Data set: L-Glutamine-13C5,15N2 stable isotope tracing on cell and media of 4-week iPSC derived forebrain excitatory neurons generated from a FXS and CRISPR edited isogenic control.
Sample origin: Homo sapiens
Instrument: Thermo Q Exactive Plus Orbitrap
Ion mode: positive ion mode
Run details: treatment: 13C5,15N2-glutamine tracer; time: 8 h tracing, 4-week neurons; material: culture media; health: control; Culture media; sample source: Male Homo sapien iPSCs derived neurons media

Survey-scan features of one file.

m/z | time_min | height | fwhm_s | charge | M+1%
186.149 | 11.80 | 3.7e4 | 19 | - | -
188.092 | 11.80 | 3.0e4 | 13 | - | -
215.158 | 11.83 | 4.7e4 | 86 | - | -
325.903 | 11.83 | 4.6e4 | 44 | - | -
119.090 | 11.83 | 3.3e4 | 17 | - | -
239.932 | 11.85 | 6.2e4 | 60 | - | -
164.107 | 11.85 | 4.4e4 | 15 | - | -
145.986 | 11.85 | 4.0e4 | 29 | - | -
193.122 | 11.85 | 3.8e4 | 17 | - | -
200.237 | 11.85 | 3.4e4 | 32 | - | -
97.085 | 11.88 | 6.1e4 | 420 | - | -
105.070 | 11.88 | 3.7e4 | 38 | - | -
243.158 | 11.90 | 1.3e5 | 15 | - | -
188.129 | 11.90 | 6.1e4 | 105 | - | -
195.138 | 11.90 | 4.3e4 | 35 | - | -
117.091 | 11.90 | 4.0e4 | 83 | - | -
75.094 | 11.90 | 4.0e4 | 57 | - | -
179.118 | 11.90 | 3.5e4 | 10 | - | -
180.138 | 11.90 | 3.4e4 | 7 | - | -
164.930 | 11.92 | 4.0e5 | 81 | - | -
160.116 | 11.92 | 4.1e4 | 19 | - | -
311.269 | 11.92 | 3.7e4 | 87 | - | -
285.200 | 11.92 | 3.4e4 | 10 | - | -
84.064 | 11.95 | 4.4e4 | 32 | - | -
112.040 | 11.95 | 4.3e4 | 23 | - | -
154.123 | 11.97 | 6.7e4 | 187 | - | -
150.027 | 11.97 | 5.3e4 | 49 | - | -
244.903 | 11.97 | 5.1e4 | 52 | - | -
167.154 | 11.97 | 4.2e4 | 17 | - | -
260.011 | 11.97 | 3.4e4 | 14 | - | -
137.065 | 12.00 | 5.5e5 | 10 | - | -
137.058 | 12.00 | 1.8e5 | 20 | - | -
284.889 | 12.00 | 7.6e4 | 73 | - | -
165.071 | 12.00 | 6.7e4 | 135 | - | -
322.965 | 12.00 | 6.2e4 | 81 | - | -
168.123 | 12.00 | 6.0e4 | 115 | - | -
111.044 | 12.00 | 5.8e4 | 60 | - | -
398.265 | 12.00 | 4.3e4 | 32 | - | -
167.093 | 12.00 | 3.9e4 | 20 | - | -
398.232 | 12.00 | 3.4e4 | 12 | - | -
96.081 | 12.02 | 7.1e5 | 148 | - | -
118.087 | 12.02 | 5.7e5 | 10 | - | -
137.063 | 12.02 | 3.5e5 | 7 | - | -
203.007 | 12.02 | 3.3e5 | 187 | - | -
133.076 | 12.02 | 1.0e5 | 32 | - | -
158.922 | 12.02 | 1.0e5 | 81 | - | -
120.973 | 12.02 | 1.0e5 | 61 | - | -
119.061 | 12.02 | 6.4e4 | 25 | - | -
297.916 | 12.02 | 6.4e4 | 23 | - | -
133.105 | 12.02 | 5.2e4 | 19 | - | -
182.093 | 12.02 | 5.1e4 | 13 | - | -
204.923 | 12.02 | 5.0e4 | 51 | - | -
286.958 | 12.02 | 5.0e4 | 90 | - | -
217.191 | 12.02 | 4.9e4 | 22 | - | -
192.138 | 12.02 | 4.4e4 | 108 | - | -
144.927 | 12.05 | 1.9e5 | 55 | - | -
186.912 | 12.05 | 1.2e5 | 46 | - | -
186.124 | 12.05 | 7.9e4 | 55 | - | -
108.045 | 12.05 | 6.4e4 | 22 | - | -
84.056 | 12.05 | 5.9e4 | 134 | - | -
209.138 | 12.05 | 5.9e4 | 25 | - | -
168.102 | 12.05 | 5.6e4 | 90 | - | -
132.089 | 12.05 | 5.0e4 | 13 | - | -
259.957 | 12.05 | 4.7e4 | 14 | - | -
112.062 | 12.05 | 3.9e4 | 20 | - | -
279.101 | 12.05 | 3.8e4 | 39 | - | -
232.181 | 12.05 | 3.2e4 | 25 | - | -
142.948 | 12.07 | 6.6e5 | 93 | - | -
137.078 | 12.07 | 3.8e5 | 19 | - | -
165.068 | 12.07 | 1.6e5 | 80 | - | -
244.033 | 12.07 | 7.0e4 | 131 | - | -
226.180 | 12.07 | 6.9e4 | 28 | - | -
278.881 | 12.07 | 6.2e4 | 83 | - | -
126.077 | 12.07 | 5.5e4 | 16 | - | -
122.060 | 12.07 | 5.2e4 | 55 | - | -
173.092 | 12.07 | 5.1e4 | 55 | - | -
168.946 | 12.07 | 5.0e4 | 22 | - | -
170.093 | 12.07 | 4.0e4 | 12 | - | -
94.066 | 12.09 | 5.3e5 | 12 | 1 | 8
139.075 | 12.09 | 3.2e5 | 22 | - | -
137.080 | 12.09 | 3.0e5 | 17 | - | -
223.955 | 12.09 | 1.8e5 | 71 | - | -
201.973 | 12.09 | 1.7e5 | 89 | - | -
93.057 | 12.09 | 1.5e5 | 22 | - | -
222.920 | 12.09 | 1.3e5 | 44 | - | -
74.099 | 12.09 | 1.1e5 | 9 | - | -
340.884 | 12.09 | 7.5e4 | 65 | - | -
103.076 | 12.09 | 7.0e4 | 39 | - | -
382.866 | 12.09 | 6.2e4 | 76 | - | -
226.936 | 12.09 | 5.6e4 | 12 | - | -
181.031 | 12.09 | 5.1e4 | 23 | - | -
236.899 | 12.09 | 4.5e4 | 67 | - | -
251.200 | 12.09 | 3.4e4 | 13 | - | -
137.082 | 12.12 | 3.2e5 | 17 | - | -
137.087 | 12.12 | 1.5e5 | 22 | - | -
180.904 | 12.12 | 1.1e5 | 76 | - | -
242.907 | 12.12 | 1.0e5 | 65 | - | -
163.033 | 12.12 | 5.3e4 | 67 | - | -
105.074 | 12.12 | 5.3e4 | 10 | - | -
188.107 | 12.12 | 4.1e4 | 13 | - | -
220.925 | 12.14 | 2.7e5 | 80 | - | -
197.009 | 12.14 | 5.5e4 | 51 | - | -
166.123 | 12.14 | 4.6e4 | 94 | - | -
272.186 | 12.14 | 4.3e4 | 77 | - | -
174.149 | 12.14 | 3.8e4 | 6 | - | -
94.066 | 12.17 | 6.0e5 | 6 | 1 | 7
160.076 | 12.17 | 3.4e5 | 46 | 1 | 16
218.984 | 12.17 | 1.5e5 | 153 | - | -
242.999 | 12.17 | 9.2e4 | 87 | - | -
453.343 | 12.17 | 6.1e4 | 261 | - | -
106.029 | 12.17 | 6.0e4 | 9 | - | -
400.244 | 12.17 | 5.9e4 | 231 | - | -
145.934 | 12.17 | 5.4e4 | 10 | - | -
195.138 | 12.17 | 5.1e4 | 46 | - | -
226.904 | 12.17 | 5.1e4 | 55 | - | -
182.024 | 12.17 | 4.9e4 | 14 | - | -
215.158 | 12.17 | 4.7e4 | 19 | - | -
111.094 | 12.17 | 4.5e4 | 17 | - | -
239.932 | 12.17 | 4.3e4 | 6 | - | -
78.034 | 12.17 | 3.6e4 | 10 | - | -
128.954 | 12.19 | 7.0e5 | 64 | - | -
217.950 | 12.19 | 1.2e5 | 77 | - | -
233.149 | 12.19 | 1.1e5 | 25 | - | -
303.921 | 12.19 | 1.1e5 | 78 | - | -
91.095 | 12.19 | 8.3e4 | 58 | - | -
280.984 | 12.19 | 7.6e4 | 73 | - | -
105.034 | 12.19 | 7.0e4 | 39 | - | -
202.922 | 12.19 | 6.1e4 | 29 | - | -
379.915 | 12.19 | 5.8e4 | 16 | - | -
286.310 | 12.19 | 5.0e4 | 128 | - | -
174.113 | 12.19 | 4.9e4 | 10 | - | -
212.165 | 12.19 | 4.6e4 | 30 | - | -
383.217 | 12.19 | 4.5e4 | 55 | - | -
137.088 | 12.21 | 2.0e5 | 10 | - | -
186.944 | 12.21 | 1.0e5 | 61 | - | -
487.213 | 12.21 | 6.9e4 | 16 | - | -
429.279 | 12.21 | 6.6e4 | 42 | - | -
205.004 | 12.21 | 6.5e4 | 144 | - | -
302.966 | 12.21 | 5.7e4 | 60 | - | -
188.176 | 12.21 | 5.4e4 | 40 | - | -
290.269 | 12.21 | 5.4e4 | 52 | - | -
111.044 | 12.21 | 5.3e4 | 10 | - | -
143.118 | 12.21 | 5.1e4 | 45 | - | -
313.176 | 12.21 | 5.0e4 | 113 | - | -
195.088 | 12.21 | 5.0e4 | 36 | - | -
115.051 | 12.21 | 5.0e4 | 25 | - | -
121.102 | 12.21 | 4.8e4 | 16 | - | -
107.071 | 12.21 | 4.0e4 | 20 | - | -
137.060 | 12.24 | 2.9e5 | 17 | - | -
325.160 | 12.24 | 2.9e5 | 22 | 1 | 18
137.055 | 12.24 | 1.7e5 | 17 | - | -
292.142 | 12.24 | 5.8e4 | 62 | - | -
244.033 | 12.24 | 5.5e4 | 6 | - | -
191.179 | 12.24 | 5.4e4 | 13 | - | -
173.165 | 12.24 | 5.4e4 | 152 | - | -
200.128 | 12.24 | 4.9e4 | 106 | - | -
340.268 | 12.24 | 4.9e4 | 27 | - | -
164.070 | 12.24 | 4.7e4 | 33 | - | -
206.191 | 12.24 | 4.3e4 | 12 | - | -
79.022 | 12.26 | 5.0e5 | 78 | - | -
137.122 | 12.26 | 1.3e5 | 29 | - | -
255.097 | 12.26 | 8.8e4 | 29 | - | -
186.149 | 12.26 | 6.3e4 | 12 | - | -
107.086 | 12.26 | 4.0e4 | 23 | - | -
131.086 | 12.29 | 2.2e5 | 229 | - | -
89.055 | 12.29 | 5.8e4 | 7 | - | -
389.345 | 12.29 | 4.4e4 | 17 | - | -
198.128 | 12.31 | 6.9e4 | 17 | - | -
159.100 | 12.31 | 5.8e4 | 66 | - | -
157.080 | 12.31 | 5.5e4 | 32 | - | -
297.242 | 12.31 | 4.7e4 | 13 | - | -
347.142 | 12.33 | 8.9e4 | 17 | - | -
237.196 | 12.33 | 5.5e4 | 149 | - | -
167.093 | 12.33 | 5.5e4 | 12 | - | -
167.154 | 12.33 | 4.5e4 | 14 | - | -
486.000 | 12.36 | 7.6e4 | 27 | - | -
464.004 | 12.36 | 7.2e4 | 16 | - | -
429.036 | 12.36 | 6.9e4 | 16 | - | -
137.107 | 12.36 | 5.2e4 | 204 | - | -
192.138 | 12.36 | 4.9e4 | 17 | - | -
215.139 | 12.36 | 4.7e4 | 17 | - | -
114.105 | 12.36 | 4.2e4 | 13 | - | -
212.212 | 12.36 | 3.8e4 | 16 | - | -
251.200 | 12.36 | 3.5e4 | 7 | - | -
104.107 | 12.38 | 7.3e5 | 14 | - | -
326.091 | 12.38 | 7.2e4 | 10 | - | -
168.066 | 12.38 | 6.9e4 | 26 | - | -
423.031 | 12.38 | 5.2e4 | 13 | - | -
383.217 | 12.38 | 4.6e4 | 27 | - | -
370.145 | 12.38 | 4.6e4 | 9 | - | -
708.510 | 12.38 | 4.2e4 | 12 | - | -
382.015 | 12.41 | 1.2e5 | 16 | - | -
407.055 | 12.41 | 1.0e5 | 20 | - | -
410.004 | 12.41 | 5.6e4 | 17 | - | -
240.050 | 12.41 | 4.7e4 | 10 | - | -
360.033 | 12.43 | 7.1e5 | 13 | 1 | 13
665.129 | 12.43 | 3.8e5 | 10 | 1 | 30
276.071 | 12.43 | 2.5e5 | 14 | - | -
327.094 | 12.43 | 1.9e5 | 12 | - | -
212.055 | 12.43 | 1.2e5 | 13 | - | -
268.177 | 12.43 | 1.2e5 | 22 | - | -
303.202 | 12.43 | 5.8e4 | 17 | - | -
328.090 | 12.43 | 5.7e4 | 10 | - | -
169.097 | 12.43 | 5.5e4 | 17 | - | -
314.269 | 12.43 | 4.7e4 | 29 | - | -
149.096 | 12.43 | 4.2e4 | 14 | - | -
153.091 | 12.43 | 3.9e4 | 9 | - | -
258.243 | 12.43 | 3.9e4 | 14 | - | -
366.041 | 12.46 | 6.1e5 | 20 | 1 | 13
286.056 | 12.46 | 2.1e5 | 14 | - | -
468.182 | 12.46 | 2.0e5 | 9 | - | -
687.112 | 12.46 | 1.9e5 | 10 | 1 | 28
258.061 | 12.46 | 1.9e5 | 12 | - | -
194.045 | 12.46 | 1.8e5 | 12 | - | -
555.147 | 12.46 | 1.5e5 | 12 | - | -
388.022 | 12.46 | 1.5e5 | 22 | - | -
349.076 | 12.46 | 1.4e5 | 13 | - | -
325.087 | 12.46 | 1.4e5 | 12 | - | -
173.129 | 12.46 | 1.1e5 | 23 | - | -
388.181 | 12.46 | 9.9e4 | 20 | - | -
464.018 | 12.46 | 8.9e4 | 23 | - | -
709.091 | 12.46 | 8.5e4 | 9 | - | -
442.023 | 12.46 | 8.4e4 | 14 | - | -
177.102 | 12.46 | 8.0e4 | 54 | - | -
401.050 | 12.46 | 7.5e4 | 13 | - | -
347.069 | 12.46 | 7.5e4 | 12 | - | -
147.106 | 12.46 | 7.3e4 | 7 | - | -
167.118 | 12.46 | 7.0e4 | 42 | - | -
372.151 | 12.46 | 5.9e4 | 6 | - | -
172.112 | 12.46 | 5.8e4 | 87 | - | -
311.269 | 12.46 | 5.2e4 | 32 | - | -
213.094 | 12.46 | 5.2e4 | 49 | - | -
107.071 | 12.46 | 4.6e4 | 42 | - | -
132.056 | 12.46 | 3.7e4 | 10 | - | -
228.123 | 12.46 | 3.4e4 | 10 | - | -
385.073 | 12.48 | 1.7e5 | 20 | - | -
130.050 | 12.48 | 1.1e5 | 19 | - | -
280.169 | 12.48 | 6.3e4 | 23 | - | -
113.060 | 12.48 | 6.3e4 | 93 | - | -
212.087 | 12.48 | 5.9e4 | 9 | - | -
257.153 | 12.48 | 4.9e4 | 7 | - | -
126.076 | 12.48 | 3.7e4 | 17 | - | -
191.103 | 12.50 | 4.5e5 | 19 | - | -
148.110 | 12.50 | 1.4e5 | 12 | - | -
212.106 | 12.50 | 6.5e4 | 20 | - | -
310.216 | 12.50 | 5.8e4 | 29 | - | -
208.170 | 12.50 | 5.4e4 | 164 | - | -
106.053 | 12.50 | 5.0e4 | 59 | - | -
490.151 | 12.50 | 5.0e4 | 7 | - | -
152.130 | 12.53 | 6.4e4 | 10 | - | -
212.085 | 12.53 | 6.3e4 | 20 | - | -
326.280 | 12.53 | 5.3e4 | 141 | - | -
115.070 | 12.53 | 4.9e4 | 46 | - | -
206.190 | 12.53 | 4.5e4 | 10 | - | -
182.118 | 12.53 | 3.8e4 | 14 | - | -
136.107 | 12.55 | 5.6e5 | 17 | - | -
129.102 | 12.55 | 5.4e5 | 30 | - | -
368.221 | 12.55 | 4.0e5 | 16 | 1 | 17
89.098 | 12.55 | 2.7e5 | 20 | - | -
198.124 | 12.55 | 9.1e4 | 174 | - | -
358.200 | 12.58 | 4.8e5 | 12 | 1 | 15
365.105 | 12.58 | 1.9e5 | 40 | - | -
251.135 | 12.58 | 1.0e5 | 17 | - | -
271.144 | 12.58 | 7.9e4 | 16 | - | -
168.069 | 12.58 | 6.5e4 | 39 | - | -
188.129 | 12.58 | 4.6e4 | 40 | - | -
75.094 | 12.58 | 4.1e4 | 10 | - | -
365.207 | 12.58 | 3.9e4 | 20 | - | -
135.081 | 12.58 | 3.7e4 | 25 | - | -
191.077 | 12.60 | 4.6e5 | 16 | - | -
169.095 | 12.60 | 2.4e5 | 16 | - | -
260.072 | 12.60 | 1.0e5 | 46 | - | -
311.036 | 12.60 | 9.9e4 | 16 | - | -
233.124 | 12.60 | 8.7e4 | 14 | - | -
267.059 | 12.60 | 7.0e4 | 22 | - | -
187.144 | 12.60 | 5.2e4 | 10 | - | -
173.092 | 12.60 | 4.3e4 | 29 | - | -
215.094 | 12.60 | 4.1e4 | 16 | - | -
303.214 | 12.60 | 4.0e4 | 12 | - | -
508.003 | 12.60 | 3.9e4 | 13 | - | -
231.069 | 12.62 | 1.4e5 | 19 | - | -
209.075 | 12.62 | 1.3e5 | 16 | - | -
210.109 | 12.62 | 1.2e5 | 14 | - | -
289.053 | 12.62 | 6.8e4 | 16 | - | -
289.041 | 12.62 | 5.9e4 | 25 | - | -
160.181 | 12.62 | 5.6e4 | 64 | - | -
150.055 | 12.62 | 5.5e4 | 29 | - | -
281.164 | 12.62 | 4.7e4 | 36 | - | -
228.171 | 12.62 | 4.6e4 | 16 | - | -
129.074 | 12.62 | 4.1e4 | 12 | - | -
250.051 | 12.65 | 2.1e5 | 33 | - | -
136.112 | 12.65 | 4.6e4 | 20 | - | -
226.086 | 12.65 | 4.2e4 | 10 | - | -
320.218 | 12.65 | 3.4e4 | 14 | - | -
244.098 | 12.67 | 1.6e5 | 104 | - | -
249.067 | 12.67 | 8.0e4 | 14 | - | -
123.117 | 12.67 | 4.4e4 | 12 | - | -
266.079 | 12.67 | 4.3e4 | 22 | - | -
123.067 | 12.70 | 6.7e4 | 38 | - | -
164.107 | 12.70 | 4.1e4 | 12 | - | -
126.103 | 12.72 | 5.7e4 | 70 | - | -
98.080 | 12.72 | 5.4e4 | 25 | - | -
164.093 | 12.72 | 4.8e4 | 39 | - | -
193.123 | 12.72 | 4.2e4 | 32 | - | -
76.040 | 12.72 | 3.1e4 | 10 | - | -
142.948 | 12.74 | 5.2e5 | 227 | - | -
96.056 | 12.74 | 6.0e4 | 58 | - | -
185.129 | 12.74 | 4.8e4 | 13 | - | -
133.086 | 12.74 | 4.3e4 | 89 | - | -
105.074 | 12.74 | 4.1e4 | 16 | - | -
244.033 | 12.74 | 4.1e4 | 22 | - | -
133.101 | 12.74 | 3.7e4 | 7 | - | -
138.103 | 12.77 | 6.8e4 | 56 | - | -
175.098 | 12.77 | 5.9e4 | 78 | - | -
208.170 | 12.77 | 4.8e4 | 30 | - | -
284.889 | 12.77 | 3.4e4 | 13 | - | -
164.082 | 12.79 | 8.9e4 | 30 | - | -
221.017 | 12.79 | 4.8e4 | 14 | - | -
186.149 | 12.79 | 4.4e4 | 22 | - | -
101.035 | 12.79 | 4.3e4 | 10 | - | -
94.046 | 12.82 | 6.0e4 | 77 | - | -
158.922 | 12.82 | 5.5e4 | 165 | - | -
136.950 | 12.82 | 5.1e4 | 17 | - | -
105.070 | 12.82 | 5.1e4 | 20 | - | -
127.062 | 12.82 | 4.9e4 | 25 | - | -
178.098 | 12.82 | 4.8e4 | 61 | - | -
117.091 | 12.82 | 4.4e4 | 30 | - | -
111.075 | 12.82 | 4.3e4 | 26 | - | -
149.096 | 12.82 | 3.8e4 | 14 | - | -
107.086 | 12.82 | 3.7e4 | 12 | - | -
155.093 | 12.82 | 3.3e4 | 16 | - | -
121.076 | 12.84 | 5.3e4 | 39 | - | -
143.118 | 12.84 | 5.1e4 | 13 | - | -
191.093 | 12.84 | 4.2e4 | 23 | - | -
311.269 | 12.84 | 4.1e4 | 9 | - | -
139.018 | 12.86 | 6.4e5 | 107 | - | -
70.066 | 12.86 | 4.1e5 | 58 | - | -
138.066 | 12.86 | 1.7e5 | 33 | - | -
137.082 | 12.86 | 1.3e5 | 36 | - | -
149.082 | 12.86 | 1.1e5 | 61 | - | -
87.056 | 12.86 | 1.1e5 | 35 | - | -
150.103 | 12.86 | 7.3e4 | 40 | - | -
193.109 | 12.86 | 5.6e4 | 30 | - | -
168.113 | 12.86 | 5.3e4 | 27 | - | -
177.113 | 12.86 | 4.8e4 | 35 | - | -
150.066 | 12.86 | 4.8e4 | 23 | - | -
197.009 | 12.86 | 4.8e4 | 17 | - | -
99.067 | 12.86 | 4.7e4 | 76 | - | -
167.154 | 12.86 | 4.3e4 | 12 | - | -
232.170 | 12.86 | 4.3e4 | 58 | - | -
262.907 | 12.89 | 1.2e5 | 112 | - | -
151.035 | 12.89 | 6.5e4 | 101 | - | -
170.093 | 12.89 | 6.3e4 | 77 | - | -
200.237 | 12.89 | 4.9e4 | 16 | - | -
142.098 | 12.89 | 4.5e4 | 33 | - | -
300.892 | 12.89 | 4.5e4 | 91 | - | -
150.027 | 12.89 | 4.0e4 | 23 | - | -
374.903 | 12.89 | 3.8e4 | 17 | - | -
175.109 | 12.91 | 8.8e4 | 13 | - | -
168.066 | 12.91 | 4.9e4 | 100 | - | -
230.175 | 12.91 | 4.4e4 | 14 | - | -
181.122 | 12.91 | 4.3e4 | 13 | - | -
234.149 | 12.91 | 3.9e4 | 29 | - | -
175.110 | 12.94 | 2.0e5 | 19 | - | -
162.113 | 12.94 | 4.5e4 | 68 | - | -
84.064 | 12.96 | 5.0e4 | 67 | - | -
221.074 | 12.96 | 4.9e4 | 42 | - | -
175.125 | 12.98 | 2.1e5 | 22 | - | -
237.081 | 12.98 | 7.6e4 | 20 | - | -
206.190 | 12.98 | 5.0e4 | 10 | - | -
300.984 | 12.98 | 4.9e4 | 23 | - | -
183.113 | 12.98 | 4.5e4 | 48 | - | -
212.165 | 12.98 | 4.3e4 | 27 | - | -
112.040 | 12.98 | 4.3e4 | 35 | - | -
175.194 | 12.98 | 4.2e4 | 16 | - | -
180.136 | 13.01 | 3.1e5 | 23 | - | -
339.042 | 13.01 | 5.7e4 | 19 | - | -
180.113 | 13.01 | 4.7e4 | 20 | - | -
205.004 | 13.01 | 4.7e4 | 33 | - | -
181.147 | 13.01 | 3.8e4 | 13 | - | -
277.073 | 13.01 | 3.2e4 | 10 | - | -
158.093 | 13.03 | 3.4e5 | 25 | - | -
219.109 | 13.03 | 2.7e5 | 23 | - | -
317.060 | 13.03 | 1.2e5 | 19 | - | -
213.075 | 13.03 | 9.0e4 | 17 | - | -
396.228 | 13.03 | 8.7e4 | 26 | - | -
182.136 | 13.03 | 7.8e4 | 20 | - | -
121.088 | 13.03 | 5.3e4 | 22 | - | -
123.081 | 13.03 | 4.8e4 | 71 | - | -
176.116 | 13.06 | 5.9e5 | 22 | 1 | 6
70.066 | 13.06 | 4.5e5 | 10 | - | -
130.098 | 13.06 | 4.1e5 | 25 | - | -
386.207 | 13.06 | 2.9e5 | 19 | 1 | 19
219.083 | 13.06 | 2.9e5 | 22 | - | -
203.121 | 13.06 | 1.2e5 | 20 | - | -
135.116 | 13.06 | 6.5e4 | 97 | - | -
340.884 | 13.06 | 6.0e4 | 94 | - | -
286.310 | 13.06 | 5.4e4 | 109 | - | -
110.097 | 13.06 | 5.1e4 | 20 | - | -
235.057 | 13.06 | 5.0e4 | 17 | - | -
